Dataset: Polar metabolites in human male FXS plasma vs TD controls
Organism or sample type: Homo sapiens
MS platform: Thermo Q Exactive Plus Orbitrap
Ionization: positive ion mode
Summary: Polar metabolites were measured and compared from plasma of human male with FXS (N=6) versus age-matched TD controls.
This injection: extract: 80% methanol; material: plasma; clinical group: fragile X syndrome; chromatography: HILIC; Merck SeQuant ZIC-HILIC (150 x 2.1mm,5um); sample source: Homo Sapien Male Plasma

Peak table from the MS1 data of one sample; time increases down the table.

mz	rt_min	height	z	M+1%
118.091	9.19	9.5e4	-	-
88.079	9.19	9.0e4	-	-
205.118	9.19	7.5e4	-	-
120.081	9.19	6.5e4	-	-
264.191	9.21	2.0e5	-	-
268.186	9.21	1.2e5	-	-
73.085	9.21	7.4e4	-	-
123.092	9.21	7.1e4	-	-
89.072	9.21	6.6e4	-	-
71.061	9.21	4.5e4	-	-
909.204	9.23	1.5e5	-	-
178.133	9.23	1.2e5	-	-
223.165	9.23	1.2e5	-	-
157.133	9.23	1.2e5	-	-
222.181	9.23	1.1e5	-	-
156.113	9.23	1.0e5	-	-
225.144	9.23	7.0e4	-	-
191.081	9.23	5.6e4	-	-
142.105	9.23	5.4e4	-	-
194.129	9.26	2.3e5	-	-
304.027	9.26	1.7e5	-	-
176.118	9.26	1.5e5	-	-
125.107	9.26	8.9e4	-	-
252.191	9.26	7.8e4	-	-
210.123	9.26	6.4e4	-	-
94.065	9.26	6.2e4	-	-
328.207	9.26	6.1e4	-	-
231.061	9.26	5.8e4	-	-
118.065	9.26	5.8e4	-	-
280.186	9.28	3.7e5	-	-
144.113	9.28	1.7e5	-	-
285.020	9.28	1.7e5	-	-
142.097	9.28	1.6e5	-	-
170.129	9.28	1.5e5	-	-
208.144	9.28	9.6e4	-	-
902.309	9.28	9.0e4	-	-
151.096	9.28	8.7e4	-	-
278.987	9.28	8.5e4	-	-
88.095	9.28	7.7e4	-	-
198.123	9.28	7.0e4	-	-
72.045	9.28	6.8e4	-	-
112.095	9.28	6.0e4	-	-
284.994	9.31	2.5e5	-	-
191.186	9.31	1.9e5	-	-
320.004	9.31	1.3e5	-	-
151.983	9.31	1.1e5	-	-
214.032	9.31	9.2e4	-	-
156.149	9.31	7.9e4	-	-
231.181	9.31	7.9e4	-	-
195.134	9.31	7.0e4	-	-
112.112	9.31	6.6e4	-	-
128.118	9.33	4.6e5	-	-
154.134	9.33	2.9e5	-	-
239.106	9.33	2.4e5	-	-
201.123	9.33	1.5e5	-	-
249.045	9.33	1.4e5	-	-
179.154	9.33	1.1e5	-	-
119.118	9.33	1.1e5	-	-
167.154	9.33	8.9e4	-	-
255.155	9.33	7.5e4	-	-
235.092	9.33	7.1e4	-	-
161.165	9.33	7.0e4	-	-
282.202	9.33	6.4e4	-	-
91.029	9.35	1.0e5	-	-
143.154	9.35	9.0e4	-	-
222.112	9.35	8.4e4	-	-
306.976	9.35	5.8e4	-	-
150.077	9.38	1.7e5	-	-
101.108	9.38	1.0e5	-	-
141.121	9.38	1.0e5	-	-
118.134	9.38	9.3e4	-	-
199.108	9.38	8.9e4	-	-
250.176	9.38	7.7e4	-	-
173.128	9.38	7.2e4	-	-
187.144	9.38	6.8e4	-	-
138.091	9.38	6.7e4	-	-
173.092	9.38	6.3e4	-	-
191.081	9.38	5.7e4	-	-
127.106	9.38	4.7e4	-	-
180.113	9.40	5.7e4	-	-
129.055	9.40	4.4e4	-	-
285.069	9.43	1.0e5	-	-
965.488	9.43	8.0e4	-	-
188.139	9.43	6.8e4	-	-
162.102	9.43	6.6e4	-	-
111.044	9.43	5.5e4	-	-
128.107	9.43	4.7e4	-	-
278.903	9.43	3.9e4	-	-
203.175	9.45	4.2e5	-	-
156.042	9.45	2.6e5	-	-
230.150	9.45	1.6e5	-	-
165.102	9.45	1.3e5	-	-
169.097	9.45	1.2e5	-	-
152.070	9.45	1.0e5	-	-
138.055	9.45	6.4e4	-	-
189.160	9.45	5.0e4	-	-
259.190	9.45	4.4e4	-	-
164.118	9.47	1.5e5	-	-
132.149	9.47	1.5e5	-	-
149.128	9.47	1.1e5	-	-
